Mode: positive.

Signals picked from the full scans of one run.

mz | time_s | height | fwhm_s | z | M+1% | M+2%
675.652 | 986 | 2.7e1 | 8 | - | - | -
575.527 | 986 | 1.8e1 | 6 | - | - | -
770.744 | 986 | 1.0e1 | 2 | - | - | -
613.210 | 987 | 1.8e1 | 4 | - | - | -
518.479 | 987 | 1.3e1 | 4 | - | - | -
443.344 | 987 | 1.2e1 | 7 | - | - | -
536.520 | 987 | 4.2e1 | 12 | - | - | -
645.621 | 987 | 2.5e1 | 7 | - | - | -
413.285 | 987 | 2.3e1 | 9 | - | - | -
551.536 | 987 | 2.3e1 | 8 | - | - | -
143.972 | 987 | 2.3e1 | 4 | - | - | -
656.631 | 987 | 2.2e1 | 3 | - | - | -
102.076 | 987 | 2.0e1 | 3 | - | - | -
521.509 | 987 | 1.7e1 | 5 | - | - | -
746.750 | 987 | 1.5e1 | 8 | - | - | -
491.429 | 987 | 1.4e1 | 4 | - | - | -
513.520 | 987 | 1.1e1 | 6 | - | - | -
582.608 | 988 | 4.4e1 | 17 | 1 | 54 | -
604.593 | 988 | 3.7e1 | 4 | - | - | -
670.640 | 988 | 1.9e1 | 6 | - | - | -
573.516 | 988 | 1.6e1 | 5 | - | - | -
557.580 | 988 | 1.2e1 | 4 | - | - | -
301.161 | 988 | 1.1e1 | 4 | - | - | -
772.708 | 988 | 9.1e0 | 5 | - | - | -
636.650 | 988 | 4.1e1 | 9 | - | - | -
112.022 | 988 | 4.1e1 | 6 | - | - | -
579.569 | 988 | 3.6e1 | 6 | - | - | -
540.549 | 988 | 3.3e1 | 4 | - | - | -
600.555 | 988 | 2.9e1 | 6 | - | - | -
574.539 | 988 | 2.8e1 | 6 | - | - | -
659.611 | 988 | 2.4e1 | 4 | - | - | -
677.704 | 988 | 2.0e1 | 5 | - | - | -
569.597 | 988 | 1.9e1 | 5 | - | - | -
523.503 | 988 | 1.8e1 | 7 | - | - | -
629.584 | 989 | 2.1e1 | 5 | - | - | -
560.530 | 989 | 2.1e1 | 2 | - | - | -
531.472 | 989 | 1.8e1 | 6 | - | - | -
486.503 | 989 | 1.7e1 | 4 | - | - | -
124.092 | 989 | 1.1e1 | 4 | - | - | -
628.595 | 989 | 2.8e1 | 9 | - | - | -
100.510 | 989 | 1.7e1 | 6 | - | - | -
592.588 | 990 | 4.9e1 | 11 | - | - | -
622.632 | 990 | 4.4e1 | 4 | - | - | -
215.136 | 990 | 1.6e1 | 6 | - | - | -
614.560 | 990 | 3.0e1 | 5 | - | - | -
579.582 | 990 | 2.9e1 | 5 | - | - | -
522.504 | 990 | 2.7e1 | 5 | - | - | -
143.964 | 990 | 2.5e1 | 5 | - | - | -
928.255 | 990 | 1.3e1 | 3 | - | - | -
480.458 | 990 | 1.2e1 | 3 | - | - | -
634.636 | 991 | 4.2e1 | 6 | - | - | -
593.581 | 991 | 4.1e1 | 10 | - | - | -
602.572 | 991 | 3.7e1 | 8 | - | - | -
561.519 | 991 | 1.6e1 | 2 | - | - | -
250.186 | 991 | 1.5e1 | 4 | - | - | -
141.994 | 991 | 9.8e0 | 5 | - | - | -
591.564 | 992 | 3.5e1 | 6 | - | - | -
512.529 | 992 | 2.9e1 | 7 | - | - | -
556.580 | 992 | 2.1e1 | 5 | - | - | -
586.531 | 992 | 1.9e1 | 6 | - | - | -
521.488 | 992 | 1.5e1 | 8 | - | - | -
497.487 | 992 | 1.3e1 | 4 | - | - | -
590.572 | 992 | 4.4e1 | 8 | - | - | -
630.597 | 992 | 3.6e1 | 9 | - | - | -
560.529 | 992 | 2.9e1 | 7 | - | - | -
649.654 | 993 | 2.5e1 | 6 | - | - | -
136.029 | 993 | 1.2e1 | 3 | - | - | -
578.566 | 993 | 4.2e1 | 4 | - | - | -
603.569 | 993 | 2.4e1 | 19 | - | - | -
575.532 | 993 | 1.9e1 | 3 | - | - | -
547.504 | 993 | 1.8e1 | 8 | - | - | -
535.516 | 993 | 1.7e1 | 4 | - | - | -
140.999 | 993 | 9.1e0 | 5 | - | - | -
551.530 | 994 | 2.5e1 | 9 | - | - | -
729.692 | 994 | 1.5e1 | 5 | - | - | -
541.555 | 994 | 1.3e1 | 5 | - | - | -
550.538 | 994 | 4.1e1 | 10 | - | - | -
596.611 | 994 | 3.7e1 | 6 | - | - | -
674.657 | 994 | 2.9e1 | 4 | - | - | -
546.492 | 994 | 2.3e1 | 9 | - | - | -
682.632 | 994 | 2.2e1 | 2 | - | - | -
413.277 | 994 | 2.1e1 | 6 | - | - | -
709.681 | 994 | 1.2e1 | 4 | - | - | -
129.992 | 994 | 1.1e1 | 3 | - | - | -
681.607 | 994 | 1.1e1 | 5 | - | - | -
622.640 | 995 | 3.9e1 | 5 | - | - | -
522.521 | 995 | 2.6e1 | 6 | - | - | -
406.340 | 995 | 1.9e1 | 5 | - | - | -
523.510 | 995 | 1.7e1 | 6 | - | - | -
243.896 | 995 | 1.4e1 | 4 | - | - | -
530.484 | 995 | 1.0e1 | 3 | - | - | -
588.563 | 995 | 3.1e1 | 9 | - | - | -
525.531 | 995 | 1.9e1 | 5 | - | - | -
587.544 | 995 | 1.6e1 | 4 | - | - | -
520.499 | 995 | 1.5e1 | 5 | - | - | -
611.197 | 995 | 1.2e1 | 3 | - | - | -
604.595 | 996 | 4.5e1 | 3 | - | - | -
635.634 | 996 | 2.9e1 | 5 | - | - | -
173.082 | 996 | 9.1e0 | 5 | - | - | -
651.572 | 996 | 8.2e0 | 6 | - | - | -
620.624 | 996 | 4.4e1 | 7 | - | - | -
562.538 | 996 | 3.8e1 | 6 | - | - | -
676.679 | 996 | 3.2e1 | 5 | - | - | -
103.961 | 996 | 3.2e1 | 32 | - | - | -
579.574 | 996 | 2.7e1 | 5 | - | - | -
557.479 | 996 | 9.1e0 | 10 | - | - | -
608.615 | 997 | 4.9e1 | 11 | - | - | -
614.549 | 997 | 3.0e1 | 5 | - | - | -
567.565 | 997 | 2.6e1 | 4 | - | - | -
443.342 | 997 | 1.5e1 | 7 | - | - | -
139.995 | 997 | 1.4e1 | 6 | - | - | -
250.188 | 997 | 1.1e1 | 6 | - | - | -
639.556 | 997 | 8.5e0 | 5 | - | - | -
648.641 | 997 | 4.9e1 | 9 | - | - | -
652.663 | 997 | 3.4e1 | 8 | - | - | -
702.695 | 997 | 2.0e1 | 5 | - | - | -
655.607 | 997 | 1.5e1 | 6 | - | - | -
703.707 | 997 | 1.5e1 | 6 | - | - | -
526.436 | 997 | 1.4e1 | 6 | - | - | -
105.960 | 997 | 1.1e1 | 10 | - | - | -
552.557 | 998 | 4.4e1 | 9 | - | - | -
146.986 | 998 | 3.9e1 | 17 | - | - | -
664.683 | 998 | 2.6e1 | 4 | - | - | -
535.507 | 998 | 2.2e1 | 3 | - | - | -
716.710 | 998 | 2.0e1 | 2 | - | - | -
730.717 | 998 | 1.1e1 | 5 | - | - | -
644.630 | 999 | 2.6e1 | 9 | - | - | -
438.390 | 999 | 1.3e1 | 4 | - | - | -
112.115 | 999 | 8.4e0 | 7 | - | - | -
436.360 | 999 | 6.0e1 | 5 | - | - | -
566.574 | 999 | 4.7e1 | 12 | - | - | -
564.551 | 999 | 4.1e1 | 6 | - | - | -
301.162 | 999 | 1.6e1 | 3 | - | - | -
536.527 | 1000 | 3.4e1 | 5 | - | - | -
610.635 | 1000 | 3.1e1 | 9 | - | - | -
324.325 | 1000 | 8.1e0 | 5 | - | - | -
783.575 | 1001 | 4.6e1 | 3 | - | - | -
548.525 | 1001 | 3.0e1 | 14 | - | - | -
338.352 | 1001 | 5.1e1 | 20 | - | - | -
646.639 | 1001 | 3.5e1 | 8 | - | - | -
273.177 | 1001 | 3.0e1 | 11 | - | - | -
538.535 | 1001 | 3.0e1 | 6 | - | - | -
560.519 | 1001 | 2.7e1 | 4 | - | - | -
696.651 | 1001 | 1.9e1 | 3 | - | - | -
590.571 | 1002 | 4.1e1 | 4 | - | - | -
604.585 | 1002 | 3.6e1 | 7 | - | - | -
678.692 | 1002 | 3.1e1 | 8 | - | - | -
680.620 | 1002 | 2.0e1 | 2 | - | - | -
486.502 | 1002 | 1.8e1 | 5 | - | - | -
570.614 | 1002 | 1.3e1 | 4 | - | - | -
650.663 | 1002 | 4.0e1 | 6 | - | - | -
616.595 | 1002 | 3.3e1 | 6 | - | - | -
684.655 | 1002 | 2.5e1 | 3 | - | - | -
549.528 | 1002 | 2.4e1 | 4 | - | - | -
587.531 | 1002 | 2.1e1 | 10 | - | - | -
511.514 | 1002 | 1.8e1 | 6 | - | - | -
662.675 | 1003 | 3.8e1 | 4 | - | - | -
664.671 | 1003 | 2.9e1 | 4 | - | - | -
671.643 | 1003 | 2.2e1 | 6 | - | - | -
657.608 | 1003 | 1.7e1 | 3 | - | - | -
572.517 | 1003 | 1.6e1 | 4 | - | - | -
167.037 | 1003 | 1.5e1 | 3 | - | - | -
756.729 | 1003 | 1.3e1 | 4 | - | - | -
124.091 | 1003 | 1.3e1 | 8 | - | - | -
594.599 | 1003 | 4.7e1 | 6 | - | - | -
102.132 | 1003 | 4.2e1 | 43 | - | - | -
622.633 | 1003 | 4.1e1 | 3 | - | - | -
576.561 | 1003 | 4.1e1 | 12 | - | - | -
510.493 | 1003 | 2.6e1 | 6 | - | - | -
508.500 | 1003 | 2.3e1 | 5 | - | - | -
665.692 | 1003 | 1.7e1 | 3 | - | - | -
526.540 | 1004 | 3.3e1 | 6 | - | - | -
658.637 | 1004 | 2.6e1 | 6 | - | - | -
583.609 | 1004 | 2.0e1 | 6 | - | - | -
359.241 | 1004 | 1.7e1 | 5 | - | - | -
715.664 | 1004 | 1.4e1 | 5 | - | - | -
744.742 | 1004 | 1.0e1 | 4 | - | - | -
554.568 | 1004 | 3.4e1 | 4 | - | - | -
607.610 | 1004 | 3.2e1 | 6 | - | - | -
551.544 | 1004 | 2.3e1 | 4 | - | - | -
542.580 | 1004 | 1.8e1 | 5 | - | - | -
546.505 | 1005 | 2.5e1 | 14 | - | - | -
643.605 | 1005 | 1.9e1 | 4 | - | - | -
507.480 | 1005 | 1.4e1 | 6 | - | - | -
712.667 | 1005 | 1.4e1 | 3 | - | - | -
493.470 | 1005 | 1.2e1 | 3 | - | - | -
265.977 | 1005 | 1.0e1 | 4 | - | - | -
736.670 | 1005 | 9.1e0 | 7 | - | - | -
648.651 | 1005 | 4.3e1 | 10 | - | - | -
660.648 | 1005 | 3.0e1 | 6 | - | - | -
548.516 | 1005 | 2.7e1 | 6 | - | - | -
645.629 | 1005 | 2.6e1 | 3 | - | - | -
567.570 | 1005 | 2.5e1 | 4 | - | - | -
580.593 | 1006 | 5.1e1 | 11 | - | - | -
688.672 | 1006 | 2.9e1 | 5 | - | - | -
614.554 | 1006 | 2.7e1 | 4 | - | - | -
600.556 | 1006 | 2.5e1 | 9 | - | - | -
704.674 | 1006 | 1.9e1 | 5 | - | - | -
702.699 | 1006 | 1.8e1 | 6 | - | - | -
579.580 | 1006 | 3.5e1 | 7 | - | - | -
